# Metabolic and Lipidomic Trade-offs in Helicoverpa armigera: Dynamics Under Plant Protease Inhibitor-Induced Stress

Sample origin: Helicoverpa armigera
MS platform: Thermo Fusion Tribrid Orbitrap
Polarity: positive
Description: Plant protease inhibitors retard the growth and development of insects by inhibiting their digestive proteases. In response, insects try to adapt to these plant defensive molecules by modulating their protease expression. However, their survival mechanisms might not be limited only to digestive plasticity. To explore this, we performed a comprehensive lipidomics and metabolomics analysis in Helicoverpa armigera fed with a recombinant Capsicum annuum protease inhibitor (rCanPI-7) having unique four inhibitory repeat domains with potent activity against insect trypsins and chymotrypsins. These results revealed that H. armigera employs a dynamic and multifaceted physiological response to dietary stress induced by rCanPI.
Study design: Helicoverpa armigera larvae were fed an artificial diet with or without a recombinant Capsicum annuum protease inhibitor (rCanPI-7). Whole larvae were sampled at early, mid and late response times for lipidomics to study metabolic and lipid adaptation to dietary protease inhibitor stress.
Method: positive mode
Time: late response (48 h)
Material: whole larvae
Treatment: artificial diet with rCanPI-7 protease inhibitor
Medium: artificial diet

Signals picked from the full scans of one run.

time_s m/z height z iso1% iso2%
84 355.2565 5.9e5 1 21 -
84 673.4591 2.3e5 1 46 -
84 322.2719 1.8e5 1 22 -
84 358.2928 1.7e5 - - -
84 377.2387 1.2e5 1 29 -
84 260.2568 1.1e5 - - -
84 375.1883 9.7e4 - - -
84 689.4329 8.1e4 - - -
85 516.3053 6.0e5 1 31 -
85 304.2978 3.8e5 1 24 -
85 359.2144 2.7e5 1 20 -
85 454.2899 1.5e5 - - -
85 409.2768 1.5e5 1 25 -
85 651.4776 1.1e5 1 31 -
85 413.2847 1.1e5 - - -
85 690.4309 1.0e5 1 49 -
85 474.2586 1.0e5 1 38 -
85 400.3395 9.8e4 - - -
85 362.2642 9.3e4 - - -
85 429.2587 5.9e4 - - -
85 437.3096 5.5e4 - - -
85 438.2683 4.9e4 - - -
87 376.3396 2.8e5 1 23 -
87 347.2169 2.7e5 1 21 -
87 365.2273 2.7e5 - - -
87 507.2686 1.4e5 - - -
87 360.2721 1.2e5 - - -
87 504.3053 1.2e5 - - -
87 706.4249 9.1e4 1 36 -
87 688.4147 8.7e4 1 38 -
87 571.2843 8.3e4 - - -
87 344.3135 7.4e4 - - -
87 538.2874 5.4e4 - - -
87 877.5213 4.9e4 - - -
87 269.1729 4.7e4 - - -
87 495.1886 4.7e4 - - -
87 733.4819 4.2e4 - - -
89 425.2272 2.6e5 1 26 -
89 343.2567 2.1e5 1 23 -
89 370.2927 1.2e5 1 23 -
89 427.2014 7.3e4 - - -
89 489.2582 5.4e4 - - -
89 660.5007 5.4e4 1 49 -
89 445.2852 4.3e4 - - -
89 365.2379 4.2e4 - - -
89 592.3210 4.1e4 - - -
91 351.2507 9.9e5 1 20 -
91 391.2429 9.3e5 1 17 -
91 393.2583 5.3e5 1 21 -
91 407.2167 5.3e5 1 20 7
91 496.2638 4.8e5 1 26 -
91 409.2323 3.2e5 1 23 -
91 514.2872 3.1e5 1 22 -
91 560.3288 2.3e5 - - -
91 532.3000 1.5e5 1 32 -
91 450.2588 1.4e5 1 26 -
91 530.2613 1.3e5 1 23 -
91 414.3186 1.1e5 - - -
91 342.2980 9.0e4 - - -
91 553.2738 6.6e4 - - -
93 496.3002 1.2e5 - - -
93 364.2797 7.1e4 - - -
93 539.2372 6.7e4 - - -
93 304.2827 6.7e4 - - -
94 390.3551 3.1e5 1 27 -
94 324.2849 2.0e5 - - -
94 396.3081 1.6e5 - - -
94 368.3110 1.5e5 - - -
94 420.2410 5.4e4 - - -
94 413.2981 5.2e4 - - -
96 619.2825 1.0e6 1 30 -
96 381.2729 5.5e5 1 20 -
96 303.3023 5.4e5 - - -
96 333.2013 3.6e5 - - -
96 641.2635 3.3e5 - - -
96 281.2461 2.6e5 1 28 -
96 303.2958 1.9e5 - - -
96 429.3302 1.1e5 - - -
96 635.2577 1.1e5 - - -
96 303.8676 1.1e5 - - -
96 284.2929 1.1e5 - - -
96 300.7517 9.5e4 - - -
96 561.2800 9.1e4 1 41 -
96 470.3447 6.9e4 - - -
96 342.2616 6.4e4 - - -
96 511.8277 4.7e4 - - -
96 358.2572 4.4e4 - - -
98 465.2705 9.7e5 1 26 -
98 302.2931 9.0e5 1 15 -
98 409.3040 8.6e5 1 26 -
98 410.2878 4.5e5 1 28 -
98 302.2902 4.4e5 - - -
98 564.3038 2.7e5 1 36 -
98 566.2455 2.3e5 - - -
98 403.2546 1.9e5 - - -
98 522.2554 1.9e5 - - -
98 1140.5582 1.3e5 - - -
98 1193.5923 1.1e5 - - -
98 451.3129 5.9e4 - - -
100 854.5498 1.0e6 1 47 -
100 966.6122 2.9e5 1 67 -
100 1119.5794 2.2e5 1 40 -
100 518.2837 1.9e5 - - -
100 852.5339 1.8e5 1 54 -
100 860.5263 1.6e5 1 56 -
100 560.2382 1.4e5 - - -
100 371.1970 1.1e5 - - -
100 1065.5393 9.2e4 - - -
100 834.5221 9.1e4 - - -
100 948.5886 6.3e4 - - -
100 338.3405 5.5e4 - - -
100 982.5908 4.3e4 - - -
102 518.3482 1.1e6 1 27 -
102 500.2758 1.0e6 1 25 -
102 478.2915 7.4e5 1 24 -
102 518.2929 4.6e5 1 28 -
102 306.2783 3.3e5 1 20 -
102 514.2331 2.4e5 1 16 -
102 1094.5530 1.8e5 1 49 -
102 701.3891 1.4e5 - - -
102 533.3396 1.3e5 - - -
102 440.3353 1.2e5 - - -
102 944.6314 1.2e5 - - -
102 902.5843 9.8e4 - - -
104 272.2946 6.5e5 1 18 -
104 500.3127 5.0e5 1 39 -
104 1072.5720 3.9e5 1 67 23
104 1057.6218 3.0e5 1 41 36
104 514.8416 1.9e5 - - -
104 1061.5807 1.9e5 1 51 -
104 775.5972 1.8e5 - - -
104 323.2210 1.6e5 - - -
104 288.2526 1.3e5 - - -
104 1114.6183 9.1e4 - - -
104 1041.5165 8.7e4 1 63 -
104 1182.7736 8.1e4 - - -
104 459.2700 7.9e4 - - -
104 546.2695 7.1e4 - - -
104 277.1796 7.0e4 - - -
104 467.3010 6.5e4 - - -
104 349.3205 4.9e4 - - -
104 514.2246 4.8e4 - - -
104 429.0877 4.7e4 - - -
104 544.2531 4.4e4 - - -
105 1015.5755 7.6e5 1 54 21
105 836.5415 5.2e5 1 41 -
105 1043.5572 5.0e5 1 57 20
105 1039.5995 3.9e5 1 44 20
105 476.2572 3.7e5 - - -
105 1118.5769 3.4e5 - - -
105 1019.5342 2.9e5 1 52 -
105 478.3889 2.7e5 1 25 -
105 973.5291 2.4e5 1 65 -
105 504.2714 1.9e5 - - -
105 518.3767 1.7e5 - - -
105 522.2591 1.7e5 - - -
105 943.5790 1.4e5 - - -
105 659.3432 1.2e5 - - -
105 985.6266 9.8e4 - - -
105 355.2838 8.3e4 - - -
105 842.5167 8.2e4 1 61 -
107 946.5902 1.3e5 1 71 -
107 422.3265 1.2e5 - - -
107 872.5425 9.0e4 - - -
107 1037.5585 7.5e4 1 64 -
109 490.2904 5.3e5 1 33 11
109 339.2505 4.8e5 1 16 -
109 445.2465 4.3e5 1 25 -
109 545.2676 3.1e5 - - -
109 506.2640 1.6e5 - - -
109 426.2613 1.6e5 - - -
109 419.2388 1.6e5 - - -
109 806.5521 1.5e5 1 48 -
109 362.3264 1.2e5 - - -
109 293.1747 1.1e5 - - -
109 360.2433 9.9e4 - - -
109 506.3471 8.5e4 - - -
109 536.2991 7.7e4 - - -
109 408.3949 7.1e4 - - -
109 543.3149 6.8e4 - - -
109 1024.6458 6.3e4 - - -
109 1066.5439 6.2e4 - - -
109 533.8423 5.6e4 - - -
109 911.5820 4.4e4 - - -
109 707.4334 4.3e4 - - -
109 1087.5231 4.2e4 - - -
111 344.2794 8.5e5 1 21 -
111 509.2875 6.9e5 1 24 -
111 395.2306 4.9e5 1 25 -
111 846.5495 4.1e5 1 49 17
111 520.2408 2.3e5 1 28 -
111 344.3158 2.3e5 1 28 -
111 491.2769 2.3e5 1 26 -
111 458.2662 2.2e5 - - -
111 464.2772 1.7e5 1 22 -
111 896.5743 1.5e5 - - -
111 371.3267 1.4e5 - - -
111 608.2935 1.1e5 1 45 -
111 473.2667 9.9e4 - - -
111 269.2110 8.0e4 - - -
